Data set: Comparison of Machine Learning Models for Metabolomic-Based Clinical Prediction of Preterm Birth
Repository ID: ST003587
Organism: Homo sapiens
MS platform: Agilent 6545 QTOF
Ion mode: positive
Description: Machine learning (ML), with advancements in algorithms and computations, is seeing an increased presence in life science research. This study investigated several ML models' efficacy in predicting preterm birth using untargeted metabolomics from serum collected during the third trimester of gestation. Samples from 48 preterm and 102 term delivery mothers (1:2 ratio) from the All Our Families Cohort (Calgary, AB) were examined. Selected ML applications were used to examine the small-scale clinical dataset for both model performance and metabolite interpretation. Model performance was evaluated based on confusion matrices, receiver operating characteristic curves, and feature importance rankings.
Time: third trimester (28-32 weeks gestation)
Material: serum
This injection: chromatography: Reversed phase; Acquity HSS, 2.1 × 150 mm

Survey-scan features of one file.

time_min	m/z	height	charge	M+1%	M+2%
1.28	212.999	6.2e2	-	-	-
1.28	258.131	6.2e2	-	-	-
1.28	289.088	2.7e3	1	19	-
1.28	188.092	2.6e3	-	-	-
1.28	179.081	2.4e3	-	-	-
1.28	236.998	2.2e3	-	-	-
1.28	316.135	1.6e3	-	-	-
1.28	247.078	1.5e3	-	-	-
1.28	172.132	1.5e3	-	-	-
1.28	212.089	9.0e2	-	-	-
1.28	194.619	8.6e2	-	-	-
1.28	219.017	8.4e2	-	-	-
1.28	170.117	7.9e2	-	-	-
1.28	185.042	7.7e2	-	-	-
1.28	251.174	7.7e2	-	-	-
1.28	226.068	6.6e2	-	-	-
1.29	214.068	3.6e3	-	-	-
1.29	261.093	2.1e3	-	-	-
1.29	149.070	9.4e2	-	-	-
1.29	111.053	8.6e2	-	-	-
1.29	171.148	7.3e2	-	-	-
1.29	209.089	6.6e2	-	-	-
1.29	226.045	6.3e2	-	-	-
1.29	124.508	6.2e2	-	-	-
1.29	323.027	5.9e2	-	-	-
1.30	175.111	9.7e2	-	-	-
1.30	162.017	8.3e2	-	-	-
1.30	141.066	6.6e2	-	-	-
1.30	170.012	1.2e3	-	-	-
1.30	307.185	7.1e2	-	-	-
1.31	242.138	7.5e2	-	-	-
1.31	268.139	6.0e2	-	-	-
1.32	159.063	3.4e3	-	-	-
1.32	234.999	1.2e3	-	-	-
1.32	244.993	3.0e3	-	-	-
1.32	193.973	1.3e3	-	-	-
1.32	201.073	1.1e3	-	-	-
1.32	165.013	6.1e2	-	-	-
1.33	245.099	1.1e3	-	-	-
1.33	110.975	7.1e2	-	-	-
1.34	176.030	1.0e3	-	-	-
1.34	128.986	6.2e2	-	-	-
1.34	357.006	6.7e2	-	-	-
1.34	327.189	6.3e2	-	-	-
1.35	229.067	2.8e3	-	-	-
1.35	157.141	6.1e2	-	-	-
1.35	200.089	3.9e3	1	8	-
1.35	184.057	1.2e3	-	-	-
1.35	176.065	1.0e3	-	-	-
1.36	213.036	2.3e3	-	-	-
1.36	115.075	6.1e2	-	-	-
1.38	186.037	6.0e2	-	-	-
1.40	134.107	1.3e3	-	-	-
1.43	244.079	1.1e3	-	-	-
1.43	131.929	6.5e2	-	-	-
1.44	269.053	1.5e3	-	-	-
1.44	112.530	9.9e2	-	-	-
1.45	337.041	1.4e3	-	-	-
1.46	86.517	2.4e3	-	-	-
1.47	192.979	2.1e3	-	-	-
1.47	259.025	6.9e2	-	-	-
1.48	168.063	1.1e3	-	-	-
1.48	94.504	1.0e3	-	-	-
1.48	137.019	8.0e2	-	-	-
1.48	72.937	1.7e3	-	-	-
1.49	66.004	1.7e3	-	-	-
1.49	188.000	8.3e2	-	-	-
1.49	141.958	4.5e3	-	-	-
1.49	97.969	9.1e2	-	-	-
1.49	88.932	8.6e2	-	-	-
1.49	191.971	6.0e2	-	-	-
1.50	182.984	1.3e3	-	-	-
1.50	172.059	1.2e3	-	-	-
1.50	146.117	6.7e2	-	-	-
1.50	117.054	5.9e2	-	-	-
1.53	175.060	6.0e2	-	-	-
1.53	224.127	1.1e3	-	-	-
1.54	162.998	8.2e2	-	-	-
1.54	154.047	4.2e3	-	-	-
1.55	276.143	4.5e3	-	-	-
1.55	249.027	9.1e2	-	-	-
1.55	215.088	1.4e3	-	-	-
1.55	176.029	8.9e2	-	-	-
1.55	196.096	8.8e2	-	-	-
1.55	240.122	6.3e2	-	-	-
1.56	213.122	1.1e3	-	-	-
1.57	280.091	1.0e3	-	-	-
1.57	277.146	6.0e2	-	-	-
1.58	250.105	1.4e3	-	-	-
1.58	291.068	6.0e2	-	-	-
1.59	316.135	2.5e3	1	17	-
1.59	393.189	7.2e2	-	-	-
1.59	285.177	8.2e2	-	-	-
1.59	232.026	6.3e2	-	-	-
1.60	282.190	1.0e3	-	-	-
1.60	216.054	1.4e3	-	-	-
1.61	176.066	4.4e3	1	8	-
1.61	262.096	1.3e3	-	-	-
1.61	152.031	6.1e2	-	-	-
1.61	154.084	2.8e3	-	-	-
1.61	365.140	1.4e3	-	-	-
1.62	128.070	2.2e3	-	-	-
1.62	163.047	1.1e3	-	-	-
1.63	109.076	1.2e3	-	-	-
1.64	108.041	3.4e3	-	-	-
1.64	312.119	1.1e3	-	-	-
1.64	327.190	8.9e2	-	-	-
1.65	243.083	1.8e3	-	-	-
1.65	261.093	3.8e3	-	-	-
1.66	102.127	1.5e3	-	-	-
1.66	242.099	9.9e2	-	-	-
1.66	190.107	7.1e2	-	-	-
1.67	212.089	3.8e3	1	10	-
1.67	260.112	8.8e2	-	-	-
1.67	232.127	8.6e2	-	-	-
1.67	98.059	6.6e2	-	-	-
1.67	258.095	6.1e2	-	-	-
1.67	181.025	6.0e2	-	-	-
1.67	155.117	5.9e2	-	-	-
1.68	182.079	1.5e3	-	-	-
1.69	167.079	1.1e3	-	-	-
1.69	289.149	7.8e2	-	-	-
1.69	230.157	6.3e2	-	-	-
1.69	234.133	9.7e2	-	-	-
1.69	124.075	7.7e2	-	-	-
1.70	200.060	1.2e3	-	-	-
1.71	231.083	1.8e3	-	-	-
1.71	144.113	7.3e2	-	-	-
1.72	251.135	6.8e2	-	-	-
1.74	152.069	2.5e3	-	-	-
1.74	241.068	1.7e3	-	-	-
1.75	204.123	2.9e3	-	-	-
1.75	203.088	1.1e3	-	-	-
1.75	150.052	7.0e2	-	-	-
1.76	146.117	1.8e3	-	-	-
1.76	164.107	6.9e2	-	-	-
1.76	245.099	3.8e3	-	-	-
1.76	153.065	2.9e3	-	-	-
1.76	88.075	1.1e3	-	-	-
1.77	225.122	1.5e3	-	-	-
1.77	200.128	1.4e3	-	-	-
1.77	185.078	1.8e3	-	-	-
1.77	242.063	1.2e3	-	-	-
1.77	96.044	6.7e2	-	-	-
1.78	247.104	8.0e2	-	-	-
1.78	211.057	7.9e2	-	-	-
1.78	201.073	1.6e3	-	-	-
1.79	213.073	1.6e3	-	-	-
1.79	318.151	9.7e2	-	-	-
1.79	185.042	7.2e2	-	-	-
1.80	165.063	6.6e2	-	-	-
1.80	175.060	3.8e3	-	-	-
1.80	184.058	1.5e3	-	-	-
1.80	245.062	6.8e2	-	-	-
1.80	197.078	6.5e2	-	-	-
1.80	323.063	6.4e2	-	-	-
1.81	162.036	1.6e3	-	-	-
1.81	166.047	6.1e2	-	-	-
1.81	131.001	2.5e3	-	-	-
1.81	253.067	6.5e2	-	-	-
1.82	237.034	1.9e3	-	-	-
1.82	97.991	1.3e3	-	-	-
1.82	190.045	1.1e3	-	-	-
1.82	219.053	1.0e3	-	-	-
1.82	170.078	6.7e2	-	-	-
1.82	269.030	1.2e3	-	-	-
1.82	275.046	9.6e2	-	-	-
1.82	293.053	7.7e2	-	-	-
1.83	124.990	4.9e3	-	-	-
1.83	133.051	1.8e3	-	-	-
1.83	166.017	1.4e3	-	-	-
1.83	395.058	9.4e2	-	-	-
1.83	361.077	9.0e2	-	-	-
1.83	56.964	6.3e2	-	-	-
1.83	281.053	6.0e2	-	-	-
1.83	115.075	9.8e2	-	-	-
1.83	181.989	7.7e2	-	-	-
1.84	247.048	1.3e3	-	-	-
1.84	184.028	1.1e3	-	-	-
1.84	69.033	8.5e2	-	-	-
1.85	109.023	8.6e2	-	-	-
1.85	107.541	8.4e2	-	-	-
1.85	299.107	6.1e2	-	-	-
1.86	113.963	3.7e3	-	-	-
1.86	193.997	1.4e3	-	-	-
1.86	190.107	8.6e2	-	-	-
1.86	69.515	6.0e2	-	-	-
1.86	293.089	2.0e3	1	15	-
1.88	236.051	7.3e2	-	-	-
1.88	89.059	7.2e2	-	-	-
1.88	303.035	6.2e2	-	-	-
1.89	252.039	1.5e3	-	-	-
1.90	141.049	1.2e3	-	-	-
1.90	189.051	1.1e3	-	-	-
1.90	170.071	7.6e2	-	-	-
1.91	168.123	1.0e3	-	-	-
1.92	103.086	7.5e2	-	-	-
1.92	233.099	6.6e2	-	-	-
1.92	125.068	6.3e2	-	-	-
1.93	217.097	1.3e3	-	-	-
1.94	143.067	3.8e3	-	-	-
1.94	116.016	3.3e3	-	-	-
1.95	157.047	1.4e3	-	-	-
1.95	133.033	6.2e2	-	-	-
1.96	137.998	1.1e3	-	-	-
1.97	176.127	1.1e3	-	-	-
1.97	259.078	4.3e3	1	11	-
1.98	68.993	3.4e3	-	-	-
1.98	210.073	1.1e3	-	-	-
1.98	171.020	2.3e3	-	-	-
1.98	293.146	1.1e3	-	-	-
1.98	149.037	6.1e2	-	-	-
1.99	202.107	8.6e2	-	-	-
1.99	99.033	5.9e2	-	-	-
1.99	90.091	1.7e3	-	-	-
1.99	189.123	6.4e2	-	-	-
1.99	119.089	6.2e2	-	-	-
1.99	154.084	6.2e2	-	-	-
2.00	147.002	3.7e3	-	-	-
2.00	93.010	1.1e3	-	-	-
2.01	223.105	2.0e3	-	-	-
2.01	237.084	8.9e2	-	-	-
2.01	284.111	7.5e2	-	-	-
2.01	303.104	1.3e3	-	-	-
2.01	181.058	1.2e3	-	-	-
2.02	242.010	6.3e2	-	-	-
2.02	100.075	1.7e3	-	-	-
2.03	113.523	2.6e3	-	-	-
2.03	166.039	1.2e3	-	-	-
2.03	231.016	1.2e3	-	-	-
2.03	359.067	6.1e2	-	-	-
2.03	139.033	3.6e3	-	-	-
2.03	245.063	1.8e3	-	-	-
2.03	184.094	9.7e2	-	-	-
2.03	145.034	8.3e2	-	-	-
2.03	225.073	6.4e2	-	-	-
2.04	231.083	3.5e3	1	9	-
2.04	277.058	1.1e3	-	-	-
2.04	217.037	7.8e2	-	-	-
2.04	159.076	6.2e2	-	-	-
2.05	245.099	3.2e3	1	11	-
2.05	242.063	1.2e3	-	-	-
2.05	182.078	1.0e3	-	-	-
2.06	162.057	6.5e2	-	-	-
2.06	154.047	2.4e3	-	-	-
2.06	273.093	1.9e3	-	-	-
2.06	223.082	6.3e2	-	-	-
2.07	211.093	5.9e2	-	-	-
2.07	200.128	6.2e2	-	-	-
2.08	183.063	1.3e3	-	-	-
2.08	228.573	6.0e2	-	-	-
2.08	418.192	4.7e3	1	18	-
2.09	253.117	3.1e3	1	12	-
2.09	395.151	6.3e2	-	-	-
2.09	190.143	8.4e2	-	-	-
2.09	195.063	7.6e2	-	-	-
2.11	239.077	1.2e3	-	-	-
2.11	83.085	7.9e2	-	-	-
2.12	181.133	7.6e2	-	-	-
2.12	88.076	6.6e2	-	-	-
2.14	246.133	1.3e3	-	-	-
2.14	188.128	5.9e2	-	-	-
2.15	262.128	1.5e3	-	-	-
2.15	158.002	1.4e3	-	-	-
2.17	159.065	1.1e3	-	-	-
2.17	272.134	6.4e2	-	-	-
2.18	122.096	1.2e3	-	-	-
2.18	156.026	9.6e2	-	-	-
2.19	200.060	7.9e2	-	-	-
2.20	156.063	8.2e2	-	-	-
2.22	187.094	9.8e2	-	-	-
2.22	248.112	6.0e2	-	-	-
2.23	289.125	2.5e3	1	12	-
2.23	191.078	6.0e2	-	-	-
2.24	168.063	2.9e3	-	-	-
2.24	227.052	9.5e2	-	-	-
2.25	101.060	1.3e3	-	-	-
2.25	162.021	6.9e2	-	-	-
2.25	124.075	6.0e2	-	-	-
2.26	98.518	1.8e3	-	-	-
2.26	210.073	7.2e2	-	-	-
2.27	247.048	2.1e3	-	-	-
2.27	277.065	9.9e2	-	-	-
2.27	162.091	8.8e2	-	-	-
2.27	155.001	4.6e3	-	-	-
2.27	124.028	2.7e3	-	-	-
2.27	166.047	8.0e2	-	-	-
2.28	99.044	3.3e3	-	-	-
2.28	139.036	2.7e3	-	-	-
2.28	299.047	9.9e2	-	-	-
2.28	240.083	8.9e2	-	-	-
2.28	136.028	8.3e2	-	-	-
2.28	212.000	7.8e2	-	-	-
2.30	137.060	5.9e2	-	-	-
2.31	157.047	4.5e3	-	-	-
2.31	267.133	8.0e2	-	-	-
2.32	164.920	7.0e2	-	-	-
2.33	204.123	1.7e3	-	-	-
2.33	193.045	9.4e2	-	-	-
2.33	113.060	7.9e2	-	-	-
2.34	100.075	1.1e3	-	-	-
2.34	122.964	1.0e3	-	-	-
2.38	213.073	4.2e3	1	11	-
2.38	143.067	2.2e3	-	-	-
2.38	247.128	1.0e3	-	-	-
2.38	152.069	1.7e3	-	-	-
2.38	237.110	7.2e2	-	-	-
2.40	156.063	2.0e3	-	-	-
2.41	149.020	1.8e3	-	-	-
2.41	90.008	6.8e2	-	-	-
2.44	127.039	6.0e2	-	-	-
2.46	228.084	9.8e2	-	-	-
2.46	188.127	7.3e2	-	-	-
2.46	211.094	6.8e2	-	-	-
2.46	279.100	6.1e2	-	-	-
2.46	130.086	4.9e3	-	-	-
2.47	111.091	2.6e3	-	-	-
2.48	229.104	1.0e3	-	-	-
2.48	157.096	4.3e3	1	8	-
2.49	242.099	7.1e2	-	-	-
2.50	163.034	3.5e3	-	-	-
2.50	104.008	7.1e2	-	-	-
2.51	245.062	7.8e2	-	-	-
2.51	141.052	7.3e2	-	-	-
2.51	203.022	6.9e2	-	-	-
2.51	209.092	3.5e3	1	13	-
2.51	126.055	2.1e3	-	-	-
2.51	202.143	2.0e3	-	-	-
2.51	136.075	7.1e2	-	-	-
2.51	192.065	6.7e2	-	-	-
2.52	260.149	1.1e3	-	-	-
2.53	195.082	1.0e3	-	-	-
2.54	215.089	2.7e3	-	-	-
2.54	169.047	2.3e3	-	-	-
2.54	334.172	5.9e2	-	-	-
2.54	215.052	2.9e3	-	-	-
2.54	216.123	7.2e2	-	-	-
2.55	187.094	4.3e3	-	-	-
2.55	224.126	6.1e2	-	-	-
2.55	305.084	7.8e2	-	-	-
2.59	118.065	8.4e2	-	-	-
2.59	283.164	6.9e2	-	-	-
2.60	210.049	2.4e3	-	-	-
2.60	102.046	1.2e3	-	-	-
2.60	105.070	1.2e3	-	-	-
2.60	119.072	9.3e2	-	-	-
2.60	250.038	9.1e2	-	-	-
2.60	185.078	4.8e3	-	-	-
2.60	323.156	4.5e3	1	16	-
2.60	149.059	4.5e3	-	-	-
2.60	188.068	3.8e3	-	-	-
2.60	77.038	2.6e3	-	-	-
2.60	287.109	6.8e2	-	-	-
2.60	148.075	6.5e2	-	-	-
2.61	91.054	3.0e3	1	9	-
2.61	93.070	1.6e3	-	-	-
2.61	167.067	1.5e3	-	-	-
2.61	280.090	6.3e2	-	-	-
2.61	243.083	3.9e3	-	-	-
2.62	282.119	1.6e3	-	-	-
2.62	132.052	6.1e2	-	-	-
2.62	225.123	2.2e3	-	-	-
2.62	471.229	2.2e3	1	23	-
2.64	189.043	2.5e3	-	-	-
2.65	175.107	1.9e3	-	-	-
2.65	273.093	1.2e3	-	-	-
2.65	92.536	1.1e3	-	-	-
2.66	227.088	3.1e3	-	-	-
2.66	328.138	2.4e3	-	-	-
2.66	211.057	1.8e3	-	-	-
2.66	87.080	1.2e3	-	-	-
2.66	187.057	8.6e2	-	-	-
2.66	118.046	9.6e2	-	-	-
2.66	113.059	7.8e2	-	-	-
2.67	310.127	8.2e2	-	-	-
2.67	193.045	8.2e2	-	-	-
2.67	233.032	6.4e2	-	-	-
2.69	191.068	7.0e2	-	-	-
2.70	203.052	3.8e3	-	-	-
2.70	159.065	1.2e3	-	-	-
2.70	220.057	6.3e2	-	-	-
2.72	173.080	1.5e3	-	-	-
2.72	215.125	9.3e2	-	-	-
2.73	158.118	4.0e3	-	-	-
2.73	214.076	2.5e3	-	-	-
2.73	90.091	2.4e3	-	-	-
2.73	204.123	2.3e3	-	-	-
2.73	285.177	1.3e3	-	-	-
2.73	261.059	9.2e2	-	-	-
2.74	114.091	1.2e3	-	-	-
2.74	239.077	6.3e2	-	-	-
2.76	132.004	3.8e3	-	-	-
2.77	169.083	1.0e3	-	-	-
2.77	303.104	2.3e3	1	14	-
2.78	181.094	1.8e3	-	-	-
2.78	180.101	1.4e3	-	-	-
2.78	270.144	8.4e2	-	-	-
2.79	187.094	1.0e3	-	-	-
2.80	231.083	1.6e3	-	-	-
2.80	186.074	1.0e3	-	-	-
